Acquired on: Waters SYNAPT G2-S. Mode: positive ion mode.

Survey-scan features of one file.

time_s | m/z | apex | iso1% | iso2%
34 | 269.080 | 1.0e4 | - | -
34 | 287.090 | 7.2e3 | - | -
34 | 663.451 | 6.6e3 | 40 | -
34 | 399.249 | 2.7e3 | - | -
34 | 758.218 | 2.5e3 | 65 | 76
35 | 271.060 | 3.5e5 | 12 | -
35 | 339.052 | 4.3e4 | 15 | -
35 | 273.074 | 9.9e3 | - | -
35 | 203.000 | 4.0e3 | - | -
35 | 229.016 | 3.8e3 | - | -
35 | 209.153 | 3.5e3 | - | -
35 | 237.148 | 3.0e3 | - | -
37 | 216.138 | 1.6e5 | - | -
37 | 313.070 | 9.3e4 | 15 | -
37 | 285.075 | 3.8e4 | 15 | -
37 | 202.122 | 3.6e4 | - | -
37 | 123.044 | 2.9e4 | 7 | -
37 | 173.083 | 6.2e3 | - | -
37 | 174.091 | 6.0e3 | - | -
37 | 139.039 | 4.9e3 | - | -
37 | 167.106 | 4.2e3 | - | -
37 | 145.088 | 4.0e3 | - | -
37 | 149.060 | 3.8e3 | - | -
37 | 186.091 | 3.4e3 | - | -
37 | 137.060 | 3.3e3 | - | -
37 | 188.107 | 3.2e3 | - | -
37 | 204.138 | 3.1e3 | - | -
38 | 255.065 | 4.8e5 | 12 | -
38 | 323.058 | 5.5e4 | - | -
38 | 270.079 | 3.5e4 | 14 | -
38 | 243.101 | 3.2e4 | - | -
38 | 190.122 | 2.3e4 | - | -
38 | 144.084 | 1.8e4 | - | -
38 | 107.049 | 9.0e3 | - | -
38 | 133.065 | 8.4e3 | - | -
38 | 409.021 | 8.0e3 | - | -
38 | 225.054 | 5.2e3 | - | -
38 | 119.086 | 5.0e3 | - | -
38 | 199.075 | 2.8e3 | - | -
38 | 227.070 | 2.5e3 | - | -
38 | 125.096 | 2.4e3 | - | -
39 | 234.148 | 1.0e5 | 12 | -
39 | 175.148 | 1.6e4 | 14 | -
39 | 211.169 | 1.5e4 | - | -
39 | 193.158 | 1.3e4 | 16 | -
39 | 287.054 | 1.3e4 | 15 | -
39 | 121.101 | 1.1e4 | 12 | -
39 | 251.162 | 7.6e3 | - | -
39 | 367.010 | 6.1e3 | - | -
39 | 105.070 | 3.9e3 | - | -
39 | 176.107 | 3.7e3 | - | -
39 | 146.060 | 3.4e3 | - | -
39 | 173.133 | 3.2e3 | - | -
39 | 107.086 | 3.0e3 | - | -
39 | 123.117 | 2.9e3 | - | -
39 | 192.138 | 2.7e3 | - | -
39 | 230.120 | 2.3e3 | - | -
40 | 257.080 | 7.9e3 | - | -
40 | 164.071 | 5.6e3 | - | -
40 | 353.031 | 5.2e3 | 23 | -
40 | 176.071 | 3.7e3 | - | -
40 | 369.026 | 2.6e3 | - | -
41 | 351.016 | 4.5e4 | 14 | -
41 | 132.045 | 4.3e3 | - | -
41 | 259.096 | 3.6e3 | 29 | -
42 | 134.060 | 5.2e5 | 6 | -
42 | 106.065 | 3.3e4 | - | -
42 | 337.037 | 9.2e3 | - | -
42 | 301.070 | 8.1e3 | 16 | -
42 | 156.102 | 7.8e3 | - | -
42 | 118.065 | 6.4e3 | - | -
42 | 116.050 | 5.3e3 | - | -
42 | 110.060 | 5.3e3 | - | -
42 | 105.034 | 4.8e3 | - | -
42 | 133.052 | 2.8e3 | - | -
43 | 285.075 | 2.8e4 | 18 | -
43 | 162.055 | 2.5e4 | 10 | -
43 | 409.021 | 9.2e3 | - | -
43 | 225.159 | 3.3e3 | - | -
43 | 166.086 | 3.3e3 | - | -
43 | 177.102 | 3.0e3 | - | -
43 | 144.045 | 2.6e3 | - | -
43 | 196.097 | 2.4e3 | - | -
43 | 242.011 | 2.3e3 | - | -
44 | 122.060 | 7.6e4 | - | -
44 | 202.016 | 7.0e4 | - | -
44 | 335.021 | 4.9e4 | - | -
44 | 209.128 | 2.0e4 | - | -
44 | 332.152 | 6.3e3 | - | -
44 | 128.107 | 5.0e3 | - | -
44 | 277.215 | 4.6e3 | - | -
44 | 162.091 | 4.2e3 | - | -
44 | 127.087 | 3.8e3 | - | -
44 | 140.071 | 3.6e3 | - | -
44 | 179.143 | 3.6e3 | - | -
44 | 279.231 | 2.8e3 | - | -
44 | 177.163 | 2.8e3 | - | -
44 | 165.127 | 2.7e3 | - | -
44 | 153.090 | 2.6e3 | - | -
45 | 344.152 | 4.1e4 | - | -
45 | 298.096 | 3.8e4 | - | -
45 | 327.200 | 3.2e4 | - | -
45 | 300.216 | 3.1e4 | 20 | -
45 | 136.062 | 2.4e4 | - | -
45 | 234.149 | 2.1e4 | 16 | -
45 | 168.113 | 1.5e4 | - | -
45 | 417.116 | 1.4e4 | - | -
45 | 384.273 | 1.2e4 | - | -
45 | 175.126 | 1.1e4 | - | -
45 | 133.086 | 1.1e4 | - | -
45 | 166.050 | 1.0e4 | - | -
45 | 360.146 | 9.5e3 | - | -
45 | 237.148 | 9.0e3 | - | -
45 | 380.242 | 8.5e3 | - | -
45 | 283.173 | 8.2e3 | - | -
45 | 126.022 | 7.9e3 | - | -
45 | 174.092 | 7.6e3 | - | -
45 | 219.137 | 7.3e3 | - | -
45 | 281.106 | 7.1e3 | - | -
45 | 349.182 | 6.5e3 | - | -
45 | 151.112 | 6.5e3 | - | -
45 | 177.112 | 6.2e3 | - | -
45 | 268.154 | 5.3e3 | - | -
45 | 235.132 | 5.3e3 | - | -
45 | 237.123 | 5.2e3 | - | -
45 | 342.136 | 5.1e3 | - | -
45 | 133.101 | 5.1e3 | - | -
45 | 191.107 | 4.9e3 | - | -
45 | 149.096 | 4.9e3 | - | -
45 | 205.122 | 4.7e3 | - | -
45 | 365.157 | 4.6e3 | - | -
45 | 145.101 | 4.3e3 | - | -
45 | 231.139 | 4.3e3 | - | -
45 | 316.121 | 4.3e3 | - | -
45 | 177.127 | 4.2e3 | - | -
45 | 135.081 | 4.0e3 | - | -
45 | 221.153 | 3.9e3 | - | -
45 | 137.060 | 3.7e3 | - | -
45 | 153.055 | 3.6e3 | - | -
45 | 146.060 | 3.6e3 | - | -
45 | 191.143 | 3.6e3 | - | -
45 | 179.107 | 3.5e3 | - | -
45 | 197.129 | 3.5e3 | - | -
45 | 147.117 | 3.5e3 | - | -
45 | 180.113 | 3.5e3 | - | -
45 | 235.107 | 3.4e3 | - | -
45 | 242.175 | 3.4e3 | - | -
45 | 181.086 | 3.4e3 | - | -
45 | 137.096 | 3.4e3 | - | -
45 | 109.101 | 3.3e3 | - | -
45 | 178.087 | 3.3e3 | - | -
45 | 169.133 | 3.2e3 | - | -
45 | 276.125 | 3.2e3 | - | -
45 | 165.091 | 3.1e3 | - | -
45 | 248.129 | 3.1e3 | - | -
45 | 123.117 | 3.0e3 | - | -
45 | 251.164 | 3.0e3 | - | -
45 | 223.132 | 3.0e3 | - | -
45 | 161.132 | 2.9e3 | - | -
45 | 393.208 | 2.8e3 | - | -
45 | 235.169 | 2.8e3 | - | -
45 | 170.081 | 2.8e3 | - | -
45 | 215.142 | 2.8e3 | - | -
45 | 227.140 | 2.8e3 | - | -
45 | 216.138 | 2.8e3 | - | -
45 | 207.137 | 2.8e3 | - | -
45 | 193.122 | 2.8e3 | - | -
45 | 247.133 | 2.7e3 | - | -
45 | 159.117 | 2.7e3 | - | -
45 | 217.122 | 2.7e3 | - | -
45 | 229.123 | 2.6e3 | - | -
45 | 275.199 | 2.6e3 | - | -
45 | 227.175 | 2.6e3 | - | -
45 | 189.091 | 2.6e3 | - | -
45 | 262.110 | 2.6e3 | - | -
45 | 131.086 | 2.6e3 | - | -
45 | 121.065 | 2.6e3 | - | -
45 | 151.076 | 2.6e3 | - | -
45 | 247.168 | 2.5e3 | - | -
45 | 292.154 | 2.5e3 | - | -
45 | 187.148 | 2.4e3 | - | -
45 | 189.102 | 2.4e3 | - | -
45 | 203.143 | 2.4e3 | - | -
45 | 217.158 | 2.4e3 | - | -
45 | 150.092 | 2.4e3 | - | -
46 | 410.180 | 6.3e4 | - | -
46 | 127.039 | 2.1e4 | - | -
46 | 400.268 | 1.5e4 | 25 | -
46 | 123.055 | 1.0e4 | - | -
46 | 198.123 | 6.9e3 | - | -
46 | 266.137 | 4.7e3 | - | -
46 | 163.112 | 4.1e3 | - | -
46 | 265.154 | 3.9e3 | - | -
46 | 135.117 | 3.7e3 | - | -
46 | 263.164 | 3.7e3 | - | -
46 | 409.181 | 3.4e3 | - | -
46 | 287.091 | 3.4e3 | - | -
46 | 244.153 | 3.2e3 | - | -
46 | 189.127 | 3.2e3 | - | -
46 | 240.159 | 3.1e3 | - | -
46 | 226.143 | 3.0e3 | - | -
46 | 211.108 | 2.8e3 | - | -
46 | 250.144 | 2.8e3 | - | -
46 | 326.196 | 2.6e3 | - | -
46 | 195.101 | 2.3e3 | - | -
47 | 245.095 | 2.1e4 | - | -
47 | 398.252 | 9.8e3 | - | -
47 | 310.162 | 9.5e3 | 18 | -
47 | 215.084 | 6.9e3 | - | -
47 | 256.154 | 5.2e3 | - | -
47 | 181.122 | 4.2e3 | - | -
47 | 239.139 | 3.9e3 | - | -
47 | 330.227 | 3.3e3 | - | -
47 | 278.136 | 3.2e3 | - | -
47 | 144.102 | 3.2e3 | - | -
47 | 345.186 | 3.0e3 | - | -
47 | 238.144 | 3.0e3 | - | -
47 | 167.081 | 2.9e3 | - | -
47 | 370.220 | 2.7e3 | - | -
47 | 134.097 | 2.3e3 | - | -
48 | 140.082 | 1.1e4 | - | -
48 | 270.169 | 1.0e4 | 21 | -
48 | 242.138 | 4.6e3 | - | -
48 | 308.147 | 2.9e3 | - | -
48 | 251.090 | 2.4e3 | - | -
48 | 208.097 | 2.3e3 | - | -
49 | 153.066 | 2.8e4 | 7 | -
49 | 188.074 | 1.6e4 | 8 | 5
49 | 374.253 | 1.1e4 | 21 | -
49 | 252.159 | 8.1e3 | - | -
49 | 108.044 | 3.6e3 | - | -
49 | 281.148 | 3.1e3 | - | -
49 | 224.128 | 2.3e3 | - | -
51 | 131.049 | 9.7e3 | 12 | -
51 | 103.054 | 6.9e3 | 10 | -
52 | 154.050 | 9.7e3 | 11 | -
52 | 253.155 | 2.8e3 | - | -
53 | 297.144 | 4.7e3 | 22 | -
53 | 519.112 | 2.5e3 | - | -
54 | 136.039 | 5.5e4 | 7 | 1
55 | 168.066 | 3.8e3 | 12 | -
58 | 181.097 | 3.5e3 | 13 | -
58 | 142.086 | 2.5e3 | - | -
62 | 140.071 | 3.8e3 | - | -
63 | 154.098 | 8.8e3 | 12 | -
64 | 154.086 | 3.4e3 | 9 | -
67 | 175.126 | 5.9e3 | 10 | -
67 | 183.113 | 3.2e3 | - | -
67 | 319.126 | 2.8e3 | 19 | -
67 | 158.081 | 2.7e3 | - | -
68 | 188.092 | 1.4e4 | 11 | 4
68 | 222.097 | 6.4e3 | - | -
68 | 206.102 | 3.2e3 | - | -
69 | 150.055 | 9.1e3 | - | -
69 | 246.133 | 3.6e3 | - | -
69 | 184.097 | 3.5e3 | - | -
69 | 264.120 | 3.3e3 | - | -
69 | 278.136 | 3.2e3 | - | -
69 | 289.115 | 3.2e3 | - | -
69 | 122.071 | 3.0e3 | - | -
69 | 152.070 | 2.9e3 | - | -
69 | 160.097 | 2.8e3 | - | -
69 | 125.071 | 2.7e3 | - | -
69 | 301.065 | 2.6e3 | - | -
70 | 167.093 | 2.0e4 | 10 | -
70 | 139.098 | 4.4e3 | - | -
70 | 244.079 | 2.6e3 | - | -
73 | 211.119 | 9.8e3 | - | -
73 | 251.091 | 4.0e3 | 16 | -
74 | 310.163 | 5.0e3 | 19 | -
75 | 255.066 | 6.1e3 | 21 | -
75 | 284.110 | 2.4e3 | 25 | -
77 | 235.119 | 1.2e4 | - | -
78 | 252.120 | 4.3e3 | - | -
78 | 457.088 | 2.7e3 | - | -
78 | 150.077 | 2.4e3 | - | -
78 | 282.118 | 2.3e3 | - | -
79 | 311.073 | 9.2e3 | 14 | -
79 | 266.136 | 3.7e3 | - | -
79 | 155.082 | 3.3e3 | - | -
79 | 409.182 | 2.9e3 | - | -
79 | 293.135 | 2.7e3 | - | -
80 | 136.062 | 3.4e4 | 6 | -
80 | 268.103 | 1.1e4 | 21 | -
80 | 151.061 | 4.1e3 | - | -
80 | 372.237 | 2.5e3 | - | -
80 | 327.047 | 2.4e3 | - | -
81 | 197.128 | 5.0e3 | 12 | -
81 | 316.211 | 4.6e3 | 20 | -
84 | 161.107 | 5.4e4 | 10 | 2
85 | 360.361 | 6.5e3 | 27 | -
87 | 436.159 | 2.4e3 | - | -
88 | 243.101 | 3.8e3 | 19 | -
89 | 130.065 | 5.2e3 | 18 | -
89 | 150.055 | 3.4e3 | - | -
89 | 383.111 | 2.5e3 | - | -
92 | 139.050 | 3.5e4 | 7 | 1
92 | 144.081 | 3.0e3 | - | -
92 | 188.073 | 2.3e3 | - | -
93 | 142.086 | 3.9e3 | - | -
97 | 114.066 | 6.7e4 | 4 | -
100 | 227.125 | 2.6e3 | - | -
103 | 177.102 | 1.7e4 | 8 | -
103 | 184.064 | 5.4e3 | 17 | -
104 | 116.107 | 7.2e3 | 8 | -
107 | 149.107 | 9.2e3 | 10 | -
109 | 112.051 | 4.1e3 | - | -
109 | 137.046 | 3.2e3 | - | -
111 | 166.072 | 3.5e4 | 8 | -
111 | 131.049 | 3.0e3 | - | -
111 | 149.046 | 2.6e3 | - | -
111 | 103.054 | 2.3e3 | 9 | -
115 | 449.105 | 4.0e3 | - | -
116 | 273.075 | 7.5e3 | 17 | 5
116 | 366.154 | 5.5e3 | - | -
116 | 226.038 | 2.4e3 | - | -
117 | 174.149 | 2.4e3 | - | -
118 | 271.059 | 4.8e3 | - | -
119 | 126.066 | 2.8e3 | - | -
120 | 179.081 | 5.0e3 | - | -
120 | 227.102 | 4.5e3 | 16 | 13
121 | 183.113 | 7.2e3 | 12 | -
123 | 130.123 | 2.1e4 | 8 | -
123 | 112.112 | 5.0e3 | 9 | -
125 | 317.094 | 3.8e3 | 16 | -
127 | 297.143 | 3.1e3 | 17 | -
128 | 159.051 | 5.9e3 | - | -
128 | 270.169 | 2.6e3 | 18 | -
129 | 190.050 | 7.6e3 | - | -
129 | 334.120 | 4.0e3 | - | -
129 | 144.044 | 3.2e3 | - | -
129 | 492.164 | 2.5e3 | - | -
131 | 118.065 | 6.8e3 | 11 | -
131 | 105.034 | 3.6e3 | 12 | -
131 | 176.078 | 3.1e3 | 9 | -
132 | 377.144 | 6.1e3 | - | -
141 | 118.123 | 2.3e3 | - | -
142 | 200.127 | 3.4e3 | 19 | -
147 | 446.052 | 6.2e3 | 23 | 56
147 | 340.046 | 4.3e3 | - | -
147 | 391.052 | 2.4e3 | - | -
148 | 338.049 | 4.8e3 | - | -
148 | 499.054 | 4.1e3 | 22 | 84
148 | 497.057 | 3.0e3 | 38 | -
149 | 444.054 | 5.3e3 | 35 | -
149 | 170.081 | 4.3e3 | 13 | -
154 | 160.133 | 1.3e4 | 13 | -
156 | 138.055 | 3.9e4 | 7 | -
156 | 366.153 | 1.8e4 | 19 | -
156 | 150.091 | 9.9e3 | 12 | -
156 | 150.077 | 3.8e3 | - | -
156 | 146.060 | 3.4e3 | - | -
156 | 177.054 | 2.7e3 | 18 | -
156 | 190.122 | 2.6e3 | - | -
157 | 297.143 | 7.2e3 | 17 | -
157 | 245.113 | 5.1e3 | 19 | -
157 | 192.101 | 4.7e3 | 14 | -
158 | 137.046 | 4.6e3 | - | -
158 | 134.096 | 3.0e3 | - | -
159 | 316.211 | 9.0e3 | 20 | -
160 | 279.133 | 1.1e4 | 19 | -
160 | 175.123 | 8.4e3 | 14 | 5
160 | 237.123 | 6.6e3 | 20 | -
160 | 251.138 | 5.2e3 | - | -
160 | 299.159 | 3.9e3 | 21 | -
160 | 148.112 | 3.5e3 | - | -
160 | 191.117 | 3.3e3 | 11 | -
160 | 236.055 | 2.3e3 | 14 | -
161 | 319.125 | 3.4e3 | 21 | -
161 | 219.112 | 3.2e3 | 20 | -
161 | 126.055 | 2.8e3 | - | -
162 | 126.066 | 3.8e3 | - | -
162 | 152.056 | 2.6e3 | - | -
164 | 243.101 | 6.2e3 | 20 | -
164 | 436.158 | 5.1e3 | 24 | -
164 | 383.111 | 3.6e3 | 22 | -
164 | 116.107 | 2.6e3 | - | -
166 | 273.075 | 1.0e4 | 18 | -
166 | 449.106 | 4.2e3 | 25 | -
166 | 519.110 | 3.3e3 | 28 | -
166 | 237.148 | 2.7e3 | 19 | -
168 | 213.123 | 1.4e4 | 13 | -
168 | 177.102 | 8.1e3 | 11 | -
168 | 263.138 | 7.3e3 | 17 | -
168 | 116.071 | 3.8e3 | - | -
168 | 231.133 | 3.2e3 | 14 | -
169 | 124.076 | 3.8e3 | - | -
171 | 130.123 | 6.1e3 | 10 | -
171 | 232.154 | 3.6e3 | - | -
171 | 112.112 | 3.4e3 | 12 | -
172 | 374.252 | 5.5e3 | 21 | -
173 | 149.107 | 9.5e3 | 12 | -
173 | 301.211 | 3.8e3 | 22 | -
177 | 447.090 | 1.3e4 | 20 | 5
177 | 271.059 | 8.8e3 | 17 | -
181 | 266.138 | 3.4e3 | - | -
181 | 237.148 | 2.6e3 | 18 | -
182 | 188.034 | 4.8e3 | 17 | -
182 | 160.039 | 4.6e3 | 12 | -
182 | 181.086 | 3.2e3 | - | -
